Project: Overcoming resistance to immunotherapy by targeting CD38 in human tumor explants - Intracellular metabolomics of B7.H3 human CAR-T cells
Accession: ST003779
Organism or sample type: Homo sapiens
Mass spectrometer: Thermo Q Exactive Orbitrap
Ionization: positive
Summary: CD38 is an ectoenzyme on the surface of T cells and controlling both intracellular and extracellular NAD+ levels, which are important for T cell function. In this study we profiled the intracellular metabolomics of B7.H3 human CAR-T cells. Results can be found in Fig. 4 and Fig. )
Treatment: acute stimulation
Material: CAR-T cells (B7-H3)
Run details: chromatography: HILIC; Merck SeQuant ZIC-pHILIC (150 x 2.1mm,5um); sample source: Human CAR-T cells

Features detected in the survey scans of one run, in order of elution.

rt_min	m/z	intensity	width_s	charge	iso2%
7.16	76.088	3.9e5	9	-	-
7.16	328.078	3.9e5	7	-	-
7.16	180.077	3.9e5	10	-	-
7.16	242.066	3.5e5	9	-	-
7.16	258.061	3.4e5	9	-	-
7.16	197.056	3.1e5	10	-	-
7.16	272.076	3.1e5	15	-	-
7.16	422.168	3.1e5	8	-	-
7.16	237.098	2.9e5	10	-	-
7.16	271.104	2.8e5	7	-	-
7.16	355.125	2.8e5	14	-	-
7.16	158.045	2.7e5	13	-	-
7.16	188.103	2.6e5	20	-	-
7.16	231.061	2.5e5	7	-	-
7.16	343.114	2.5e5	17	-	-
7.16	244.082	2.4e5	16	-	-
7.18	73.076	1.4e6	5	-	-
7.18	112.087	1.1e6	5	-	-
7.18	154.098	8.4e5	20	-	-
7.18	98.071	6.5e5	5	-	-
7.18	137.082	6.0e5	6	-	-
7.18	158.058	4.8e5	7	-	-
7.18	110.072	4.8e5	13	-	-
7.18	193.109	4.1e5	14	-	-
7.18	294.082	3.8e5	12	-	-
7.18	215.067	3.7e5	10	-	-
7.18	229.119	3.6e5	13	-	-
7.18	233.066	3.6e5	10	-	-
7.18	165.127	3.3e5	9	-	-
7.18	161.092	3.0e5	23	-	-
7.18	191.093	2.9e5	9	-	-
7.18	174.096	2.9e5	16	-	-
7.18	362.232	2.7e5	8	-	-
7.18	202.109	2.5e5	12	-	-
7.20	123.097	2.0e6	9	-	-
7.20	171.040	6.8e5	9	-	-
7.20	206.090	3.5e5	13	-	-
7.20	332.079	3.2e5	8	-	-
7.20	209.056	2.7e5	7	-	-
7.20	218.066	2.6e5	38	-	-
7.20	159.113	2.4e5	8	-	-
7.22	194.085	1.2e6	96	-	-
7.22	292.114	1.1e6	10	-	-
7.22	187.072	7.7e5	16	-	-
7.22	152.057	6.8e5	13	-	-
7.22	282.083	6.4e5	8	-	-
7.22	203.067	4.2e5	12	-	-
7.22	297.120	3.9e5	13	-	-
7.22	254.150	3.8e5	8	-	-
7.22	236.116	3.4e5	7	-	-
7.22	230.103	3.3e5	7	-	-
7.22	125.091	3.0e5	27	-	-
7.22	205.065	2.9e5	17	-	-
7.23	217.082	2.3e6	10	1	-
7.23	244.094	1.3e6	13	-	-
7.23	233.113	1.1e6	14	-	-
7.23	284.099	7.9e5	13	-	-
7.23	325.065	7.7e5	12	-	-
7.23	205.082	6.3e5	9	-	-
7.23	358.198	3.9e5	8	-	-
7.23	181.061	3.9e5	12	-	-
7.23	133.061	3.3e5	10	-	-
7.23	212.085	2.9e5	56	-	-
7.23	299.119	2.8e5	14	-	-
7.25	183.077	2.1e6	23	1	-
7.25	165.114	1.7e6	14	1	-
7.25	113.071	1.5e6	17	-	-
7.25	103.039	1.3e6	14	-	-
7.25	156.102	9.5e5	14	-	-
7.25	85.029	7.7e5	14	-	-
7.25	146.081	7.0e5	13	-	-
7.25	306.082	3.8e5	15	-	-
7.25	121.063	3.6e5	13	-	-
7.25	177.066	3.0e5	14	-	-
7.25	241.130	2.6e5	13	-	-
7.25	282.108	2.6e5	17	-	-
7.27	182.056	3.0e5	12	-	-
7.29	84.045	1.6e6	16	-	-
7.29	122.079	1.3e6	13	-	-
7.29	116.066	1.2e6	9	-	-
7.29	128.034	8.4e5	12	-	-
7.29	120.072	3.7e5	8	-	-
7.29	103.058	3.2e5	10	-	-
7.31	90.055	6.7e5	17	-	-
7.31	224.040	4.9e5	15	-	-
7.31	120.061	4.8e5	16	-	-
7.31	288.119	4.4e5	16	-	-
7.33	116.066	1.9e6	7	-	-
7.33	122.048	6.3e5	7	-	-
7.33	327.159	6.1e5	15	-	-
7.33	116.037	5.8e5	8	-	-
7.33	294.133	3.0e5	13	-	-
7.33	116.057	2.8e5	7	-	-
7.35	122.088	1.7e6	15	-	-
7.35	122.078	5.7e5	16	-	-
7.35	122.070	4.6e5	9	-	-
7.35	333.173	4.0e5	17	-	-
7.35	116.062	3.4e5	6	-	-
7.35	116.079	3.1e5	8	-	-
7.37	117.068	1.0e6	13	-	-
7.37	157.097	8.7e5	14	-	-
7.37	161.056	5.8e5	10	-	-
7.37	74.072	3.2e5	15	-	-
7.39	121.088	2.0e6	14	-	-
7.39	158.093	1.9e6	16	-	-
7.39	163.111	8.4e5	14	-	-
7.39	203.139	7.9e5	12	-	-
7.39	168.113	3.2e5	36	-	-
7.39	212.165	2.7e5	89	-	-
7.41	250.119	2.8e5	41	-	-
7.43	116.067	1.6e6	6	-	-
7.43	116.085	3.3e5	10	-	-
7.43	252.135	3.1e5	13	-	-
7.43	253.046	2.8e5	14	-	-
7.43	116.058	2.6e5	12	-	-
7.45	122.091	1.1e6	15	-	-
7.45	116.076	1.1e6	13	-	-
7.45	378.154	1.0e6	9	-	-
7.45	160.097	1.0e6	16	-	-
7.45	122.049	6.0e5	8	-	-
7.45	208.075	5.1e5	12	-	-
7.45	116.038	4.7e5	8	-	-
7.45	122.100	3.6e5	14	-	-
7.45	245.125	3.6e5	24	-	-
7.45	258.148	2.8e5	15	-	-
7.45	324.093	2.6e5	13	-	-
7.45	228.087	2.5e5	8	-	-
7.47	184.061	1.8e6	15	-	-
7.47	372.140	9.6e5	9	1	-
7.47	172.108	5.3e5	22	-	-
7.47	193.061	4.2e5	14	-	-
7.47	117.077	3.8e5	9	-	-
7.47	242.285	2.7e5	67	-	-
7.49	145.100	1.6e6	3	-	-
7.49	381.137	5.8e5	19	-	-
7.50	384.154	1.3e6	13	-	-
7.50	164.067	3.5e5	30	-	-
7.52	211.072	2.2e6	14	1	-
7.52	378.140	9.6e5	13	1	-
7.52	239.066	5.3e5	15	-	-
7.52	256.047	3.6e5	7	-	-
7.52	351.066	2.6e5	14	-	-
7.54	199.072	1.3e6	17	-	-
7.54	269.074	7.8e5	14	-	-
7.54	203.067	6.5e5	13	-	-
7.54	255.983	5.2e5	16	-	-
7.54	295.033	4.2e5	12	-	-
7.54	208.113	2.5e5	10	-	-
7.56	124.087	2.0e6	12	-	-
7.56	256.082	1.6e6	15	-	-
7.56	148.087	1.1e6	16	-	-
7.56	150.103	9.9e5	15	-	-
7.56	256.075	8.9e5	13	-	-
7.56	123.079	8.6e5	15	-	-
7.56	287.135	6.7e5	32	-	-
7.56	113.035	6.6e5	13	-	-
7.56	256.115	5.9e5	7	-	-
7.56	246.061	4.1e5	17	-	-
7.56	197.045	4.0e5	17	-	-
7.56	192.098	3.0e5	9	-	-
7.56	382.135	2.9e5	17	-	-
7.56	448.178	2.6e5	8	-	-
7.58	122.072	5.2e5	20	-	-
7.58	167.106	5.1e5	14	-	-
7.58	153.090	3.4e5	14	-	-
7.58	349.040	2.8e5	20	-	-
7.58	307.040	2.7e5	13	-	-
7.60	278.076	6.0e5	21	-	-
7.60	289.073	5.6e5	20	-	-
7.60	189.124	5.4e5	19	-	-
7.60	154.061	4.1e5	17	-	-
7.60	90.092	2.7e5	57	-	-
7.60	112.051	2.6e5	42	-	-
7.62	169.061	1.6e6	19	-	-
7.62	119.049	1.5e6	12	-	-
7.62	147.044	1.4e6	12	1	-
7.62	144.096	1.1e6	12	-	-
7.62	140.082	1.0e6	15	-	-
7.62	206.090	5.4e5	16	-	-
7.62	194.113	4.5e5	12	-	-
7.62	107.061	3.6e5	19	-	-
7.62	191.111	3.6e5	22	-	-
7.62	138.103	3.2e5	20	-	-
7.62	222.113	2.8e5	10	-	-
7.62	170.081	2.6e5	32	-	-
7.62	155.071	2.5e5	12	-	-
7.62	277.180	2.5e5	21	-	-
7.62	230.212	2.4e5	14	-	-
7.64	173.082	1.0e6	14	-	-
7.64	444.151	6.3e5	13	-	-
7.64	230.066	5.5e5	16	-	-
7.64	236.073	4.8e5	14	-	-
7.64	256.137	4.2e5	6	-	-
7.64	301.032	3.1e5	25	-	-
7.64	240.098	2.6e5	50	-	-
7.64	389.032	2.5e5	24	-	-
7.64	209.045	2.4e5	25	-	-
7.64	188.092	2.4e5	32	-	-
7.66	150.076	1.2e6	17	-	-
7.66	367.050	1.2e6	22	1	-
7.66	303.082	1.0e6	17	-	-
7.66	227.055	4.7e5	19	-	-
7.66	192.118	4.3e5	7	-	-
7.66	261.061	4.2e5	15	-	-
7.66	233.135	4.1e5	10	-	-
7.66	86.097	2.9e5	15	-	-
7.68	170.129	2.2e6	21	1	-
7.68	124.087	1.8e6	17	-	-
7.68	454.178	1.6e6	13	1	-
7.68	339.130	1.3e6	37	-	-
7.68	168.069	1.1e6	28	-	-
7.68	129.092	6.1e5	14	-	-
7.68	128.071	5.1e5	15	-	-
7.68	167.101	4.1e5	34	-	-
7.68	301.053	2.8e5	24	-	-
7.68	575.130	2.7e5	21	-	-
7.68	239.103	2.6e5	46	-	-
7.68	111.092	2.5e5	25	-	-
7.70	146.081	1.3e6	15	-	-
7.70	153.066	1.1e6	16	-	-
7.70	182.093	8.3e5	9	-	-
7.70	200.103	7.0e5	29	-	-
7.70	168.066	3.0e5	19	-	-
7.70	216.196	2.5e5	75	-	-
7.72	344.134	1.8e6	17	1	-
7.72	338.146	3.0e5	36	-	-
7.72	285.072	2.6e5	27	-	-
7.72	404.149	2.5e5	22	-	-
7.74	302.135	6.3e5	36	-	-
7.74	207.106	4.7e5	20	-	-
7.74	326.124	4.5e5	19	-	-
7.74	366.140	4.2e5	21	-	-
7.74	133.061	4.0e5	17	-	-
7.74	293.061	3.2e5	9	-	-
7.74	319.064	3.1e5	24	-	-
7.74	258.061	2.4e5	15	-	-
7.76	162.104	1.5e6	14	-	-
7.76	285.120	8.0e5	46	-	-
7.76	366.054	3.1e5	27	-	-
7.76	278.114	2.8e5	61	-	-
7.77	153.114	7.0e5	20	-	-
7.79	137.071	2.2e6	27	1	-
7.79	162.169	8.2e5	12	-	-
7.79	290.269	3.2e5	43	-	-
7.81	162.118	2.4e6	13	-	-
7.81	162.122	1.4e6	12	-	-
7.81	201.051	1.3e6	16	-	-
7.81	162.102	8.0e5	15	-	-
7.81	328.124	4.3e5	14	-	-
7.81	356.157	3.3e5	54	-	-
7.81	294.082	3.2e5	21	-	-
7.83	250.051	7.0e5	58	-	-
7.83	251.988	5.0e5	31	-	-
7.83	299.086	3.4e5	21	-	-
7.83	230.027	2.9e5	35	-	-
7.83	341.098	2.8e5	21	-	-
7.83	312.119	2.7e5	20	-	-
7.83	306.082	2.6e5	19	-	-
7.85	163.110	1.5e6	15	-	-
7.85	274.140	1.2e6	15	-	-
7.85	257.027	1.1e6	12	-	-
7.85	338.099	3.3e5	21	-	-
7.87	115.050	2.6e5	21	-	-
7.89	162.167	8.5e5	14	-	-
7.89	102.092	5.5e5	13	-	-
7.89	112.112	4.5e5	96	-	-
7.89	377.119	3.2e5	23	-	-
7.89	385.136	3.2e5	14	-	-
7.91	162.126	5.1e5	15	-	-
7.91	231.061	3.9e5	17	-	-
7.91	315.119	3.5e5	35	-	-
7.93	390.103	3.6e5	47	-	-
7.93	139.018	3.0e5	65	-	-
7.93	256.129	2.8e5	41	-	-
7.95	141.066	1.8e6	42	1	-
7.95	209.060	1.4e6	14	-	-
7.95	449.040	5.3e5	27	-	-
7.95	187.144	3.8e5	66	-	-
7.95	105.074	3.5e5	66	-	-
7.95	162.060	3.4e5	9	-	-
7.95	116.107	3.0e5	9	-	-
7.95	173.137	2.9e5	73	-	-
7.95	422.159	2.5e5	24	-	-
7.95	74.060	2.5e5	61	-	-
7.97	178.123	4.5e5	66	-	-
7.99	296.085	6.4e5	19	-	-
7.99	485.192	4.2e5	13	-	-
7.99	218.114	4.1e5	36	-	-
7.99	172.024	3.1e5	19	-	-
7.99	297.119	2.6e5	9	-	-
8.01	275.101	7.1e5	20	-	-
8.01	319.114	4.3e5	35	-	-
8.01	318.130	4.0e5	14	-	-
8.01	231.111	2.6e5	19	-	-
8.01	352.081	2.5e5	14	-	-
8.03	222.097	6.3e5	22	-	-
8.05	240.108	3.0e5	10	-	-
8.06	211.012	7.6e5	13	-	-
8.06	197.975	4.4e5	27	-	-
8.06	203.053	4.3e5	19	-	-
8.06	235.081	4.0e5	57	-	-
8.08	329.062	1.9e6	10	1	-
8.08	207.098	9.2e5	14	-	-
8.08	276.119	9.2e5	12	-	-
8.08	351.044	7.3e5	9	-	-
8.08	123.041	6.0e5	67	-	-
8.08	261.121	4.8e5	54	-	-
8.08	292.114	4.6e5	14	-	-
8.08	188.053	4.3e5	9	-	-
8.08	277.041	4.2e5	30	-	-
8.08	290.098	3.7e5	14	-	-
8.08	254.114	3.5e5	31	-	-
8.08	385.128	3.4e5	14	-	-
8.10	202.071	1.3e6	20	1	-
8.10	248.124	1.1e6	43	-	-
8.10	192.087	6.2e5	12	-	-
8.10	380.149	2.6e5	12	-	-
8.10	304.150	2.6e5	22	-	-
8.12	233.113	1.6e6	35	1	-
8.12	86.060	6.2e5	66	-	-
8.12	272.125	2.9e5	37	-	-
8.12	130.087	2.4e5	27	-	-
8.14	106.086	1.9e6	21	-	-
8.14	124.087	1.5e6	52	-	-
8.14	300.119	2.8e5	47	-	-
8.14	265.130	2.5e5	30	-	-
8.16	358.125	9.1e5	43	-	-
8.16	192.077	3.7e5	20	-	-
8.16	323.072	2.5e5	13	-	-
8.18	198.089	1.3e6	10	-	-
8.18	159.077	1.2e6	15	-	-
8.18	328.106	6.6e5	13	-	-
8.18	148.097	6.4e5	16	-	-
8.18	202.083	3.7e5	13	-	-
8.18	241.130	2.4e5	19	-	-
8.20	245.077	1.1e6	24	-	-
8.20	314.085	4.0e5	13	-	-
8.22	117.066	2.4e5	36	-	-
8.24	267.109	4.7e5	13	-	-
8.24	419.164	3.9e5	12	-	-
8.26	149.027	2.4e6	12	-	-
8.26	170.129	2.1e6	20	1	-
8.26	171.064	2.0e6	10	-	-
8.26	174.063	1.8e6	12	-	-
8.26	286.104	1.2e6	20	-	-
8.26	158.093	8.0e5	15	-	-
8.26	194.049	7.2e5	9	-	-
8.26	153.103	5.9e5	20	-	-
8.26	274.093	4.8e5	13	-	-
8.26	188.036	4.7e5	9	-	-
8.26	602.091	3.4e5	10	-	-
8.26	504.213	3.0e5	13	-	-
8.26	178.098	2.9e5	22	-	-
8.26	107.066	2.8e5	12	-	-
8.26	78.037	2.8e5	9	-	-
8.26	174.072	2.7e5	8	-	-
8.28	77.028	3.6e5	12	-	-
8.28	277.090	3.4e5	17	-	-
8.28	173.067	2.9e5	13	-	-
8.28	171.070	2.6e5	12	-	-
8.28	225.087	2.6e5	22	-	-
8.30	172.075	2.4e5	8	-	-
8.32	247.129	1.1e6	12	-	-
8.32	158.056	8.2e5	13	-	-
8.32	269.077	6.8e5	17	-	-
8.32	271.093	6.1e5	17	-	-
8.32	307.040	4.3e5	8	-	-
8.32	950.935	3.5e5	20	-	-
8.34	229.130	1.9e6	23	1	8
8.34	163.072	1.0e6	13	-	-
8.34	376.086	3.7e5	23	-	-
8.34	216.098	2.9e5	43	-	-
8.35	194.118	9.2e5	162	-	-
8.35	139.050	7.0e5	14	-	-
8.35	179.082	7.0e5	29	-	-
8.35	211.108	6.9e5	21	-	-
8.35	228.134	4.1e5	21	-	-
8.35	279.059	3.6e5	12	-	-
8.35	318.080	3.5e5	17	-	-
8.37	204.087	1.6e6	12	-	-
8.37	296.098	1.5e6	14	-	-
8.37	376.135	1.4e6	27	1	-
8.37	227.067	9.4e5	17	-	-
8.37	273.120	6.7e5	37	-	-
8.37	121.040	5.0e5	10	-	-
8.37	430.110	4.8e5	22	-	-
8.37	177.088	4.7e5	9	-	-
8.37	151.050	3.8e5	12	-	-
8.37	950.823	2.7e5	27	-	-
8.37	344.091	2.6e5	8	-	-
8.37	101.071	2.5e5	62	-	-
8.37	312.977	2.4e5	14	-	-
8.39	244.092	1.3e6	15	-	-
8.39	169.061	1.2e6	12	-	-
8.39	235.093	7.1e5	14	-	-
8.39	172.116	6.0e5	241	-	-
8.39	303.082	5.4e5	15	-	-
8.39	354.103	4.9e5	17	-	-
8.39	186.076	4.4e5	15	-	-
8.39	226.083	3.8e5	43	-	-
